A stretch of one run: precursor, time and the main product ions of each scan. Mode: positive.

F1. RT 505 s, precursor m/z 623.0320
HIGH:
477.989	540.005	623.033
MID:
393.971	413.976	415.972	455.988	475.989	541.008	558.017

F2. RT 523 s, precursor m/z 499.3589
HIGH:
499.360
LOW:
195.105

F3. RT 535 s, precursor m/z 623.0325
HIGH:
477.991	540.007	623.031
MID:
393.972	413.979	415.972	455.990	475.995	541.006	558.014

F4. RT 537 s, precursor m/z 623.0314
HIGH:
477.988	540.006	558.018	623.034
MID:
351.959	393.972	413.977	415.972	455.984	475.995

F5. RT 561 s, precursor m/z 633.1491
HIGH:
633.149
MID:
154.999	272.029	285.016	631.426
LOW:
172.035	217.034	431.088

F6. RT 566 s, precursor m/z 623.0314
HIGH:
477.988	540.006	558.021	623.032
MID:
331.954	393.972	413.976	415.971	455.988	475.997

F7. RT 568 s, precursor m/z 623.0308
HIGH:
477.990	540.005	558.016	623.031
MID:
331.952	393.969	413.979	415.973	455.988	475.997

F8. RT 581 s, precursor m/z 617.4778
HIGH:
294.930	331.974	393.966	455.980	475.984	540.004	559.519	560.530	615.464
MID:
184.959

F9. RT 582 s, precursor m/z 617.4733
HIGH:
393.983	415.968	475.986	540.004	558.021	559.514	560.522	615.427
MID:
334.931	477.987

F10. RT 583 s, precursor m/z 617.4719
HIGH:
393.977	559.516	560.521
MID:
155.105	477.964	540.018	615.444

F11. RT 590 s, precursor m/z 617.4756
HIGH:
540.009	558.017	559.517	560.516
MID:
208.964	357.136	455.997	475.992	477.995	615.446

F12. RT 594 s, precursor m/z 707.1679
HIGH:
707.166
MID:
223.067	225.059	285.005	286.016	299.065	355.075	356.072	357.072	361.024

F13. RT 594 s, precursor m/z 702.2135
HIGH:
223.063	285.009	299.062	355.072	359.033
MID:
167.055	300.063	356.069	371.104	429.090

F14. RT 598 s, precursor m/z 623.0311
HIGH:
477.989	540.005	558.017	623.031
MID:
393.972	413.977	415.974	455.988	475.993	541.012

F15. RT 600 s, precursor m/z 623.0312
HIGH:
477.991	540.007	558.017	623.031
MID:
331.954	393.970	415.974	455.990	475.996	541.007

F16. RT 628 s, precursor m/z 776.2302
HIGH:
223.063	299.061	355.071	356.069	359.027	371.103	429.089
MID:
285.012	297.080	373.088

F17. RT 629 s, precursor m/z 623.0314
HIGH:
477.988	540.006	558.015	623.030
MID:
393.970	413.977	415.972	455.984	475.994	541.009

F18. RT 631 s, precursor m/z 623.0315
HIGH:
477.990	540.007	623.033
MID:
331.958	393.972	413.976	415.973	455.989	475.995	558.018

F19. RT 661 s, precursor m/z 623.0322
HIGH:
477.990	540.006	558.017	623.031
MID:
393.971	413.979	415.972	455.987	475.994	541.005

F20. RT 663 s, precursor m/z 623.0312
HIGH:
477.989	540.007	623.031
MID:
393.971	413.975	415.973	455.987	475.993	541.005	558.017

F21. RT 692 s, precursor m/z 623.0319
HIGH:
477.992	540.006	623.034
MID:
331.959	393.973	413.977	415.972	455.984	475.993	558.024

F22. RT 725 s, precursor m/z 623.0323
HIGH:
127.880	176.068	218.918	240.111	252.970	393.959	477.988	540.013	623.026

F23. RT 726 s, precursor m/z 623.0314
HIGH:
135.005	413.975	475.971	475.999	540.014	541.010	558.000

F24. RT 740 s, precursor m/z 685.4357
HIGH:
685.437
LOW:
176.028	203.066	479.132

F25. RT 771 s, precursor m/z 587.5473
HIGH:
587.546
MID:
91.977	176.059
LOW:
158.965	177.064	317.901	501.067

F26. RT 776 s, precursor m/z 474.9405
HIGH:
135.004
MID:
118.972	132.988	134.019	158.965	160.044	162.051	176.063	204.064	204.984

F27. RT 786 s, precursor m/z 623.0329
HIGH:
540.007	623.030
MID:
226.948	284.812	291.958	354.951	393.976	475.985	558.016	603.014

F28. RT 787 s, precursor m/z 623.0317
HIGH:
475.990	477.989	540.013	623.030
MID:
216.917	393.961	413.980	455.990	497.999	558.039

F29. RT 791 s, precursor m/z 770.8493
HIGH:
226.951
MID:
158.965	195.002	223.920	294.937	362.927	430.913
LOW:
428.885	431.911	498.901

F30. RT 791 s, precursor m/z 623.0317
HIGH:
216.923	226.954	477.993	540.014	623.034
MID:
200.956	331.954	455.989	475.995	558.017

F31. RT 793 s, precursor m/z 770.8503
HIGH:
226.951
MID:
158.963	227.953	294.941	362.927	430.914	498.900

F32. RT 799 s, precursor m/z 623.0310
HIGH:
477.988	540.005	558.022	623.034
MID:
290.932	413.978	415.972	455.995	475.995	541.009

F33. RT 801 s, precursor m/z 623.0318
HIGH:
477.987	540.005	623.031
MID:
393.972	413.973	415.972	455.988	475.991	541.007	558.015

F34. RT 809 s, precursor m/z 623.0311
HIGH:
477.989	540.006	558.017	623.033
MID:
393.972	413.973	415.972	455.988	475.994	541.007

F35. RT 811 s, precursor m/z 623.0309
HIGH:
477.989	540.006	558.016	623.032
MID:
351.961	393.970	415.973	455.986	475.994	541.008

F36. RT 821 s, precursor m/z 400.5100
HIGH:
115.960	133.971	151.980
MID:
117.961	131.972	277.972	298.970	329.973	347.988	373.968

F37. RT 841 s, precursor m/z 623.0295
HIGH:
477.988	540.004	623.030
MID:
393.971	413.978	415.969	455.988	475.993	541.008	558.015

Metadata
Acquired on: maXis
Sample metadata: time: 12 h; setting: bioreactor; treatment: Chenodeoxycholic acid
Study: Bile Acid Bioreactor Samples
